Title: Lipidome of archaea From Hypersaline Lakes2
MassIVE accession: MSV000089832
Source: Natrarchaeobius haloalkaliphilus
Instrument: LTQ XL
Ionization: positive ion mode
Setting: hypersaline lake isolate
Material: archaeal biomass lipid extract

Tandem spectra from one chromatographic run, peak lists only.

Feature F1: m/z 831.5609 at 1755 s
177.187 (36), 221.184 (40), 265.252 (67), 285.354 (67), 309.236 (77), 329.322 (95), 353.247 (68), 397.366 (27), 441.379 (41), 485.414 (39), 523.545 (21), 529.347 (36), 635.537 (100), 636.591 (23), 699.596 (21), 743.528 (49), 787.541 (66), 788.480 (26)

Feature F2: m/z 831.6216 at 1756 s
177.158 (37), 221.169 (39), 265.213 (80), 285.316 (68), 309.256 (72), 329.185 (84), 353.261 (54), 397.372 (37), 441.381 (38), 485.409 (32), 547.489 (19), 567.548 (22), 635.531 (100), 699.616 (22), 743.636 (80), 744.691 (24), 787.556 (92), 788.710 (31)

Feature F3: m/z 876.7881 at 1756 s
221.244 (4), 265.281 (4), 309.242 (5), 353.333 (4), 357.323 (5), 397.419 (4), 429.340 (20), 441.238 (3), 577.627 (5), 635.498 (8), 645.708 (5), 646.616 (3), 839.553 (8), 840.662 (3), 857.605 (15), 858.945 (16), 859.673 (100), 860.615 (46)

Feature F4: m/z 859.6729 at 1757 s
177.147 (26), 221.258 (31), 265.193 (55), 267.276 (32), 309.290 (58), 311.363 (25), 353.356 (58), 357.257 (90), 397.258 (65), 399.287 (26), 441.286 (31), 485.371 (29), 635.479 (85), 636.567 (32), 771.630 (68), 815.719 (100), 839.559 (66), 840.623 (28)

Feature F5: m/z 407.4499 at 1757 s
111.088 (6), 113.072 (2), 133.083 (72), 134.174 (4), 151.146 (5), 177.205 (23), 195.239 (5), 213.107 (7), 221.121 (8), 239.235 (100), 240.284 (9), 257.180 (27), 258.255 (5), 301.227 (28), 302.356 (4), 319.328 (7), 363.385 (11), 364.443 (2)

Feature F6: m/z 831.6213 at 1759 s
221.254 (34), 265.220 (54), 285.336 (80), 309.286 (54), 329.348 (100), 353.302 (46), 397.331 (62), 441.388 (37), 485.435 (24), 567.571 (21), 573.473 (26), 611.604 (18), 635.473 (87), 636.636 (29), 699.568 (17), 743.478 (40), 744.639 (20), 787.537 (43)

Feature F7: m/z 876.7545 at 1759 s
221.127 (2), 265.194 (4), 309.229 (4), 313.375 (3), 353.281 (4), 357.365 (7), 397.308 (4), 429.316 (10), 441.322 (3), 485.370 (2), 577.573 (3), 635.604 (4), 645.737 (4), 839.629 (6), 840.668 (4), 857.685 (12), 859.633 (100), 860.632 (39)

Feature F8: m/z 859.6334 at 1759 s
177.189 (34), 221.201 (44), 265.310 (54), 309.340 (52), 313.359 (82), 353.364 (50), 357.276 (100), 358.276 (26), 397.432 (60), 441.357 (45), 485.335 (29), 529.326 (31), 635.583 (97), 771.529 (77), 815.681 (51), 839.605 (83), 840.516 (29), 841.697 (24)

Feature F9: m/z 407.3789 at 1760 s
89.077 (24), 99.139 (2), 133.145 (70), 151.185 (5), 169.152 (3), 177.113 (21), 178.178 (2), 195.197 (4), 213.139 (6), 239.230 (100), 240.281 (10), 257.213 (27), 258.232 (4), 301.194 (26), 302.269 (5), 363.307 (11), 364.372 (3)

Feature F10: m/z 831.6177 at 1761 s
177.174 (35), 221.171 (35), 265.270 (44), 285.291 (65), 309.299 (43), 329.286 (84), 353.277 (59), 397.344 (47), 441.293 (34), 485.284 (28), 529.442 (27), 635.562 (100), 636.497 (23), 655.474 (22), 699.776 (24), 743.594 (60), 787.605 (58), 788.664 (26)

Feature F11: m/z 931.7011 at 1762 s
221.124 (34), 265.293 (60), 309.284 (46), 341.292 (88), 353.340 (55), 385.374 (100), 397.375 (43), 441.383 (39), 485.317 (38), 529.365 (25), 573.471 (25), 661.342 (22), 679.539 (97), 680.543 (29), 711.683 (24), 799.626 (24), 843.672 (32), 887.840 (51)

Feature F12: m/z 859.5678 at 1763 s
221.144 (38), 265.159 (46), 309.346 (42), 311.384 (27), 313.264 (73), 353.199 (42), 357.337 (74), 397.264 (40), 441.397 (44), 443.456 (19), 529.398 (33), 635.454 (100), 727.662 (22), 771.662 (46), 815.709 (64), 839.582 (92), 840.671 (38), 841.572 (33)

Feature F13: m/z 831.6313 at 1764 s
177.138 (26), 221.208 (26), 265.329 (39), 285.302 (61), 309.272 (37), 329.230 (74), 353.272 (43), 397.186 (51), 441.420 (40), 485.368 (32), 529.310 (27), 547.492 (24), 593.482 (22), 635.548 (100), 743.579 (49), 744.595 (22), 787.622 (49), 813.473 (23)

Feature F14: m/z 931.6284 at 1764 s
221.043 (37), 265.163 (59), 309.324 (48), 311.349 (22), 341.310 (77), 353.148 (67), 385.364 (100), 386.326 (21), 397.361 (41), 441.428 (26), 485.252 (49), 529.299 (29), 579.611 (29), 679.457 (87), 680.473 (22), 843.669 (71), 887.664 (58), 888.798 (38)

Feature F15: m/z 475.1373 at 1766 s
177.129 (6), 199.120 (7), 229.769 (6), 265.127 (6), 273.760 (3), 295.970 (4), 333.707 (4), 340.354 (100), 341.375 (11), 348.712 (33), 355.809 (4), 377.818 (5), 385.296 (5), 430.827 (3), 452.758 (3), 459.476 (11), 466.566 (30), 467.383 (2)

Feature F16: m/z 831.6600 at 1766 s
177.204 (45), 221.154 (40), 265.271 (62), 285.322 (74), 309.242 (62), 329.254 (90), 330.251 (21), 353.259 (55), 397.313 (52), 441.417 (31), 485.293 (36), 529.443 (19), 635.451 (100), 636.602 (21), 699.598 (20), 743.530 (42), 787.503 (70), 788.638 (18)

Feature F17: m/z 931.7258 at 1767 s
265.171 (31), 309.218 (93), 341.422 (87), 353.350 (54), 385.315 (100), 397.334 (53), 441.308 (42), 485.374 (32), 529.340 (30), 573.267 (23), 579.633 (21), 617.505 (21), 623.602 (23), 679.543 (87), 711.672 (25), 799.650 (21), 843.713 (77), 887.633 (54)

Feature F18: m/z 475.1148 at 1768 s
133.114 (5), 177.208 (5), 199.214 (6), 221.265 (11), 229.790 (6), 243.211 (8), 251.812 (7), 265.174 (6), 287.260 (4), 333.859 (5), 340.408 (100), 341.302 (7), 348.909 (35), 355.909 (6), 377.969 (6), 385.384 (6), 459.367 (10), 466.452 (26)

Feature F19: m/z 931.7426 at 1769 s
221.208 (30), 265.290 (25), 309.246 (31), 311.330 (17), 341.405 (60), 353.268 (31), 385.450 (100), 397.324 (35), 441.405 (40), 485.402 (29), 529.264 (26), 573.458 (22), 605.219 (19), 667.458 (18), 679.526 (67), 680.485 (22), 843.617 (54), 887.959 (30)

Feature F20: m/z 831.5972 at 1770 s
177.143 (35), 221.206 (49), 265.285 (51), 285.298 (65), 309.283 (67), 329.340 (85), 353.387 (56), 397.334 (34), 441.353 (37), 485.240 (29), 505.353 (19), 529.359 (25), 635.523 (100), 636.572 (26), 743.531 (66), 744.593 (20), 787.511 (49), 788.725 (18)

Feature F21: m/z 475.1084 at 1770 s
177.203 (8), 199.231 (9), 207.774 (7), 221.123 (13), 243.182 (18), 251.807 (10), 265.149 (8), 287.127 (5), 333.953 (6), 340.267 (100), 341.015 (47), 348.942 (49), 356.031 (7), 377.810 (6), 385.288 (8), 459.313 (15), 466.348 (28), 467.019 (9)

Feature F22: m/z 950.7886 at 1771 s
221.093 (3), 265.327 (4), 309.331 (4), 341.260 (4), 353.233 (4), 385.353 (6), 397.341 (5), 441.336 (3), 485.317 (2), 529.315 (2), 679.481 (4), 887.695 (2), 931.656 (100), 932.704 (50), 933.664 (14), 934.794 (2)

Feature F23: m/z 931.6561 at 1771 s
221.223 (26), 265.216 (44), 297.266 (19), 309.180 (54), 341.418 (62), 353.328 (49), 385.302 (100), 386.086 (20), 397.294 (54), 441.369 (43), 485.439 (43), 529.385 (26), 573.322 (18), 679.511 (65), 843.705 (33), 844.809 (28), 887.638 (68), 888.650 (32)

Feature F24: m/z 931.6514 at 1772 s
265.196 (58), 309.246 (74), 353.267 (63), 385.293 (100), 386.324 (21), 397.308 (45), 441.384 (26), 485.470 (44), 529.408 (25), 573.491 (24), 591.564 (20), 679.493 (99), 680.555 (21), 711.670 (27), 799.698 (28), 843.892 (45), 887.662 (76), 888.601 (31)

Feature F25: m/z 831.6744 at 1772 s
177.157 (33), 221.067 (32), 265.238 (51), 285.256 (69), 309.245 (57), 329.236 (80), 353.312 (42), 397.232 (42), 441.327 (45), 485.377 (28), 529.395 (17), 635.386 (100), 636.506 (18), 655.634 (21), 699.597 (22), 743.574 (58), 744.580 (18), 787.548 (57)

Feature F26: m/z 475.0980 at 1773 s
133.166 (8), 177.165 (7), 207.767 (5), 221.108 (11), 229.772 (5), 243.144 (10), 265.243 (7), 287.294 (5), 333.881 (5), 340.381 (100), 341.361 (9), 348.909 (35), 355.968 (6), 377.993 (6), 385.305 (7), 459.285 (12), 466.351 (23), 467.078 (6)

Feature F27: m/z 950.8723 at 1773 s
265.078 (3), 309.306 (5), 341.316 (3), 353.309 (4), 385.270 (5), 397.321 (3), 441.335 (3), 485.473 (2), 679.553 (4), 887.584 (2), 931.714 (100), 932.716 (49), 933.755 (15), 934.751 (3)

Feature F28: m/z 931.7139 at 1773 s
221.215 (26), 265.216 (39), 309.223 (46), 341.368 (75), 353.313 (39), 385.353 (100), 397.237 (31), 441.364 (31), 485.506 (27), 529.319 (22), 573.481 (16), 617.486 (19), 679.649 (77), 711.626 (17), 737.555 (16), 843.618 (48), 844.761 (15), 887.701 (63)

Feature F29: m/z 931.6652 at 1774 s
221.172 (36), 265.261 (62), 297.273 (21), 309.214 (47), 341.341 (100), 353.235 (52), 385.340 (75), 397.364 (70), 441.360 (43), 485.254 (46), 529.512 (22), 573.492 (25), 667.526 (22), 679.437 (82), 680.566 (20), 843.668 (45), 887.650 (74), 888.693 (20)

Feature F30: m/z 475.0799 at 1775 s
133.080 (16), 177.160 (18), 221.237 (34), 243.307 (37), 251.759 (30), 265.206 (17), 287.159 (5), 309.218 (7), 333.704 (11), 341.355 (31), 348.909 (100), 355.945 (19), 377.930 (14), 385.258 (19), 415.326 (6), 452.982 (6), 459.389 (34), 466.488 (70)

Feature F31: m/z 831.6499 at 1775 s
177.213 (41), 221.156 (39), 265.212 (47), 309.134 (45), 329.271 (100), 353.214 (49), 397.362 (34), 441.272 (26), 485.392 (33), 529.467 (28), 573.401 (19), 593.353 (16), 611.530 (16), 635.515 (63), 636.609 (15), 699.485 (18), 743.448 (49), 787.583 (60)

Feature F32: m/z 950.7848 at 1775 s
221.191 (3), 265.195 (4), 309.218 (5), 341.327 (5), 353.320 (4), 385.259 (6), 397.274 (3), 441.298 (3), 485.474 (3), 529.330 (2), 679.462 (4), 887.713 (2), 931.612 (100), 932.711 (51), 933.748 (14), 934.847 (2)

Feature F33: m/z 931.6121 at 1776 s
221.140 (30), 265.240 (68), 309.374 (53), 341.234 (99), 353.328 (31), 385.380 (100), 397.394 (56), 441.346 (45), 485.460 (56), 529.413 (47), 623.603 (27), 667.615 (29), 679.425 (100), 680.443 (25), 799.835 (25), 843.700 (56), 887.712 (95), 888.618 (24)

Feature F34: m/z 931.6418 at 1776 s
221.061 (33), 265.175 (99), 309.360 (67), 341.273 (100), 353.361 (82), 385.430 (92), 397.473 (68), 441.366 (42), 485.280 (80), 529.473 (45), 561.274 (20), 573.438 (28), 623.571 (24), 679.497 (84), 680.626 (25), 843.672 (60), 887.717 (73), 888.749 (41)

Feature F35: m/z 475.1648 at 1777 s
177.197 (5), 199.202 (6), 221.127 (9), 221.834 (3), 243.099 (11), 251.743 (12), 265.109 (6), 273.803 (3), 333.968 (7), 340.360 (100), 341.370 (10), 348.931 (37), 355.974 (7), 377.898 (4), 385.341 (6), 459.300 (11), 466.344 (22), 467.137 (9)

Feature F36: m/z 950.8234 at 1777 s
221.188 (2), 265.311 (3), 309.285 (3), 341.375 (4), 353.318 (3), 385.346 (7), 397.314 (3), 441.398 (3), 485.349 (2), 679.477 (5), 843.709 (2), 887.640 (2), 931.723 (100), 932.692 (47), 933.655 (13), 934.702 (3)

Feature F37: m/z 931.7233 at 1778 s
221.172 (31), 265.268 (43), 309.171 (67), 341.364 (73), 353.275 (46), 385.307 (100), 397.307 (40), 441.238 (36), 485.276 (26), 529.364 (29), 679.500 (85), 680.577 (30), 693.311 (20), 799.615 (22), 843.731 (55), 844.649 (18), 887.680 (72), 888.816 (18)

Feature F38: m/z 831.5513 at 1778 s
177.166 (37), 221.202 (33), 265.253 (35), 285.315 (48), 309.335 (43), 329.282 (64), 353.335 (48), 397.299 (32), 441.394 (33), 485.399 (17), 523.440 (19), 529.318 (25), 611.539 (20), 635.433 (100), 699.620 (22), 743.744 (37), 787.508 (26), 788.364 (19)

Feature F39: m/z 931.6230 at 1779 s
221.190 (42), 265.238 (47), 309.344 (64), 341.328 (96), 353.310 (65), 385.373 (89), 386.435 (19), 397.401 (31), 441.384 (33), 485.221 (29), 529.455 (21), 573.468 (20), 617.465 (24), 679.406 (100), 799.492 (27), 843.599 (57), 887.679 (63), 888.718 (19)

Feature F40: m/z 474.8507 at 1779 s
133.069 (19), 207.760 (16), 221.190 (34), 229.869 (18), 243.171 (36), 251.830 (31), 265.243 (22), 287.159 (9), 333.743 (13), 341.409 (26), 348.954 (100), 355.959 (18), 377.992 (18), 385.294 (18), 415.459 (9), 452.983 (13), 459.291 (32), 466.383 (62)

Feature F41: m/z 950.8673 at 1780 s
221.163 (3), 265.295 (3), 309.332 (4), 341.260 (5), 353.231 (4), 385.336 (6), 397.394 (3), 441.310 (3), 485.284 (3), 679.477 (4), 843.589 (2), 887.646 (2), 931.638 (100), 932.668 (47), 933.637 (12), 934.731 (2)

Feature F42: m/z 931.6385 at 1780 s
221.243 (16), 265.203 (61), 309.307 (64), 341.221 (68), 353.388 (58), 385.263 (96), 386.314 (23), 397.242 (33), 441.368 (39), 485.458 (32), 529.278 (26), 573.437 (20), 649.292 (16), 679.475 (100), 711.642 (19), 843.631 (51), 887.591 (52), 888.643 (31)

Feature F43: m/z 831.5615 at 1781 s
177.206 (54), 265.210 (72), 285.275 (85), 309.231 (84), 329.234 (100), 353.243 (69), 397.248 (41), 441.343 (40), 485.309 (24), 529.271 (35), 547.484 (23), 573.323 (24), 611.542 (23), 635.370 (79), 636.499 (26), 699.652 (31), 743.626 (59), 787.594 (75)

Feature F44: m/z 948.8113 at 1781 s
221.184 (4), 265.210 (5), 309.299 (5), 341.258 (6), 353.260 (6), 385.267 (8), 386.394 (2), 397.325 (4), 441.351 (4), 485.285 (4), 529.281 (3), 573.500 (2), 679.505 (7), 843.569 (2), 929.727 (12), 931.230 (25), 931.833 (100), 932.700 (55)

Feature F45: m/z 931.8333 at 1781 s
221.209 (38), 265.245 (67), 309.300 (75), 341.361 (92), 353.293 (57), 385.419 (100), 397.302 (60), 441.213 (61), 485.504 (60), 529.454 (43), 573.264 (27), 579.733 (24), 605.458 (26), 617.461 (33), 667.572 (27), 679.367 (100), 843.753 (56), 887.587 (88)

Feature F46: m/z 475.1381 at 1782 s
177.162 (25), 207.834 (20), 221.204 (52), 229.820 (22), 243.115 (35), 243.874 (13), 287.298 (15), 295.891 (15), 333.893 (21), 348.764 (100), 349.432 (39), 355.772 (13), 377.905 (27), 385.244 (24), 430.968 (11), 453.045 (11), 459.321 (48), 466.514 (87)

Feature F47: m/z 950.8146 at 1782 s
221.212 (2), 265.248 (4), 309.324 (4), 341.335 (4), 353.280 (3), 385.257 (5), 397.279 (3), 441.212 (2), 485.403 (3), 529.289 (3), 679.427 (4), 843.699 (2), 931.696 (100), 932.679 (48), 933.769 (15), 934.744 (2)

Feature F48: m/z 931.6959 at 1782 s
221.241 (54), 265.195 (70), 309.240 (75), 341.244 (99), 353.294 (63), 385.302 (97), 397.380 (59), 441.427 (62), 485.381 (36), 529.360 (41), 579.694 (29), 591.447 (28), 623.711 (29), 679.546 (72), 680.634 (36), 799.631 (33), 843.513 (100), 887.670 (66)

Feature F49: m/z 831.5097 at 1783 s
177.197 (48), 221.112 (44), 265.255 (59), 309.172 (59), 329.258 (81), 353.224 (46), 355.419 (22), 397.437 (50), 441.489 (38), 485.250 (34), 529.372 (27), 567.643 (21), 635.521 (100), 743.508 (63), 744.589 (28), 787.593 (58), 788.676 (18), 813.615 (25)

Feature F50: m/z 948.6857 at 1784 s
221.111 (3), 265.267 (5), 309.310 (5), 341.346 (5), 353.297 (4), 385.351 (6), 397.336 (5), 441.264 (4), 485.275 (4), 529.376 (2), 573.441 (3), 679.429 (6), 844.610 (2), 887.607 (3), 929.764 (23), 930.876 (16), 931.639 (100), 932.658 (51)

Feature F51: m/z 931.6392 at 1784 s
221.281 (35), 265.326 (61), 309.146 (61), 353.223 (47), 383.340 (22), 385.252 (76), 397.334 (54), 441.405 (50), 485.363 (52), 529.334 (18), 573.479 (26), 623.568 (25), 679.563 (100), 799.686 (29), 843.785 (60), 844.727 (28), 887.664 (51), 888.748 (26)

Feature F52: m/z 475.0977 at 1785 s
133.070 (8), 177.207 (7), 221.262 (16), 229.757 (9), 243.155 (16), 243.926 (5), 251.808 (13), 265.157 (7), 333.727 (5), 340.258 (100), 341.081 (36), 348.879 (44), 356.214 (7), 377.901 (5), 385.321 (7), 459.360 (15), 466.411 (27), 467.078 (5)

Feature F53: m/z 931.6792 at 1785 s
221.219 (31), 265.315 (45), 309.260 (51), 341.302 (78), 353.253 (33), 385.305 (81), 397.361 (33), 441.308 (25), 485.336 (44), 529.363 (24), 573.406 (30), 623.548 (22), 679.395 (100), 680.423 (23), 711.689 (19), 843.677 (65), 844.758 (20), 887.796 (66)

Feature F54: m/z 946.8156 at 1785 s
221.246 (3), 265.328 (6), 309.259 (4), 339.321 (6), 353.255 (6), 383.367 (3), 385.442 (2), 397.380 (4), 441.316 (4), 485.350 (4), 529.323 (3), 573.417 (2), 679.437 (6), 841.578 (3), 929.678 (100), 930.713 (42), 931.673 (51)

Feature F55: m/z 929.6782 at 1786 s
221.277 (47), 265.109 (55), 309.271 (68), 353.341 (42), 383.235 (100), 397.235 (49), 485.367 (29), 559.293 (38), 573.299 (43), 577.558 (49), 591.516 (29), 665.561 (36), 679.556 (89), 709.660 (29), 841.683 (67), 842.701 (36), 885.747 (76), 911.745 (34)

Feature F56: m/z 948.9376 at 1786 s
221.175 (3), 265.323 (4), 309.205 (5), 341.342 (5), 353.216 (5), 385.344 (6), 397.250 (5), 441.343 (4), 485.422 (3), 529.418 (2), 573.415 (3), 679.528 (6), 843.719 (2), 887.688 (3), 929.695 (37), 930.812 (21), 931.686 (100), 932.681 (45)

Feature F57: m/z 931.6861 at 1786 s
221.278 (34), 265.295 (56), 309.083 (66), 339.227 (30), 341.364 (50), 353.369 (59), 383.144 (44), 385.192 (53), 397.335 (54), 441.216 (38), 485.365 (47), 529.491 (23), 573.536 (27), 679.529 (100), 711.610 (26), 799.600 (29), 843.722 (49), 887.668 (26)

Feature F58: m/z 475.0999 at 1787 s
133.161 (7), 177.221 (7), 221.136 (13), 243.108 (13), 251.760 (17), 265.264 (8), 287.294 (4), 333.926 (5), 340.279 (100), 340.974 (44), 348.906 (51), 355.829 (7), 377.979 (6), 385.404 (6), 431.102 (4), 459.306 (15), 465.550 (6), 466.478 (28)

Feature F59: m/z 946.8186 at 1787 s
221.264 (3), 265.265 (6), 309.247 (5), 339.220 (4), 353.194 (5), 383.303 (5), 397.360 (4), 441.367 (2), 485.377 (4), 529.351 (3), 679.486 (5), 885.651 (3), 886.659 (2), 929.668 (100), 930.705 (42), 931.719 (31)

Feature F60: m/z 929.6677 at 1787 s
221.267 (44), 265.254 (95), 309.304 (56), 339.213 (100), 353.283 (83), 383.351 (75), 397.370 (64), 441.509 (48), 485.431 (33), 529.369 (44), 573.435 (55), 591.429 (26), 665.726 (27), 679.616 (86), 709.556 (28), 841.738 (73), 885.734 (74), 886.635 (45)

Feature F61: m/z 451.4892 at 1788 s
133.143 (41), 134.167 (2), 177.098 (35), 195.204 (3), 213.109 (6), 221.092 (8), 239.241 (5), 257.196 (59), 265.193 (10), 283.155 (100), 284.188 (13), 301.208 (28), 302.352 (5), 345.003 (2), 363.380 (14), 407.366 (12), 408.477 (3)

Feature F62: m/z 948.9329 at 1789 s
221.185 (4), 265.121 (7), 309.209 (8), 341.348 (5), 353.354 (6), 383.322 (3), 384.897 (3), 397.357 (5), 441.312 (3), 485.459 (4), 529.379 (3), 573.399 (4), 679.479 (5), 843.697 (2), 929.653 (64), 930.747 (43), 931.661 (100), 932.656 (49)

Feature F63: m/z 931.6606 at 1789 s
221.247 (55), 265.279 (60), 309.181 (81), 341.402 (60), 353.230 (91), 383.395 (52), 385.422 (100), 397.362 (49), 441.393 (68), 485.351 (44), 529.394 (40), 573.515 (39), 679.401 (94), 680.458 (58), 841.512 (38), 843.778 (33), 885.642 (48), 887.733 (43)

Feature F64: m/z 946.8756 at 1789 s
221.224 (3), 265.158 (4), 309.226 (5), 339.268 (5), 353.310 (4), 383.408 (4), 397.423 (5), 441.233 (5), 485.489 (4), 529.339 (4), 679.554 (6), 885.716 (3), 929.650 (100), 930.603 (43), 931.734 (36)

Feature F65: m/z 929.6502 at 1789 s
265.236 (54), 309.347 (86), 339.402 (87), 353.276 (66), 383.399 (62), 397.415 (28), 441.303 (66), 485.414 (43), 529.290 (27), 665.548 (27), 679.486 (100), 680.709 (28), 691.427 (24), 797.757 (28), 823.456 (28), 841.695 (66), 885.576 (60), 886.625 (27)

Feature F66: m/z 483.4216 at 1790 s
348.970 (5), 466.669 (3), 473.975 (47), 474.808 (100)

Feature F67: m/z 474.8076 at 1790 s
177.090 (10), 207.762 (21), 229.780 (15), 251.784 (41), 265.152 (10), 273.887 (10), 287.126 (10), 296.314 (6), 309.327 (6), 333.757 (7), 339.383 (5), 341.340 (21), 348.907 (100), 355.950 (8), 377.996 (14), 385.241 (9), 459.432 (26), 466.537 (35)

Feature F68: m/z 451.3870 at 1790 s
133.120 (38), 161.147 (2), 177.099 (33), 195.240 (3), 213.156 (6), 221.159 (11), 239.192 (3), 257.282 (50), 265.159 (8), 283.292 (100), 284.283 (11), 301.204 (26), 302.162 (4), 363.403 (13), 364.329 (3), 407.450 (10)

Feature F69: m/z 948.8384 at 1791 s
265.258 (6), 309.211 (6), 339.321 (5), 341.277 (4), 353.235 (7), 383.191 (4), 385.411 (5), 397.198 (7), 441.388 (5), 485.420 (4), 529.381 (3), 679.543 (9), 680.547 (3), 843.671 (2), 929.683 (100), 930.637 (51), 931.744 (93), 932.778 (38)

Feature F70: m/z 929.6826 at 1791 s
221.134 (33), 265.271 (49), 309.263 (70), 339.301 (74), 353.271 (57), 383.304 (89), 397.225 (46), 425.314 (17), 441.369 (34), 485.324 (27), 529.283 (45), 679.539 (94), 680.472 (49), 753.611 (21), 797.765 (27), 841.607 (63), 885.668 (100), 886.790 (29)

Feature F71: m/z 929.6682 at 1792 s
221.156 (32), 265.284 (66), 309.212 (55), 339.247 (83), 353.319 (43), 381.349 (27), 383.326 (70), 397.297 (49), 441.466 (38), 485.412 (27), 529.430 (37), 573.538 (33), 679.554 (100), 680.535 (29), 797.734 (35), 841.582 (67), 885.676 (50), 886.685 (28)

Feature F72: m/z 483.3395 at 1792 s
348.943 (5), 466.664 (3), 473.943 (72), 474.752 (100)

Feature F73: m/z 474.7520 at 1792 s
133.092 (8), 177.149 (6), 221.221 (17), 243.250 (18), 265.157 (5), 287.218 (8), 296.284 (3), 309.267 (4), 340.219 (100), 340.936 (40), 348.941 (60), 349.846 (3), 353.222 (4), 376.682 (3), 385.387 (4), 459.311 (11), 465.469 (13), 466.404 (12)

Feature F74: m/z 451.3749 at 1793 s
97.124 (2), 111.136 (4), 133.032 (44), 177.146 (41), 178.188 (3), 213.143 (6), 221.191 (11), 239.220 (4), 257.225 (54), 258.261 (8), 265.219 (10), 283.252 (100), 284.281 (11), 301.203 (28), 302.350 (5), 363.294 (13), 407.365 (13), 408.430 (3)
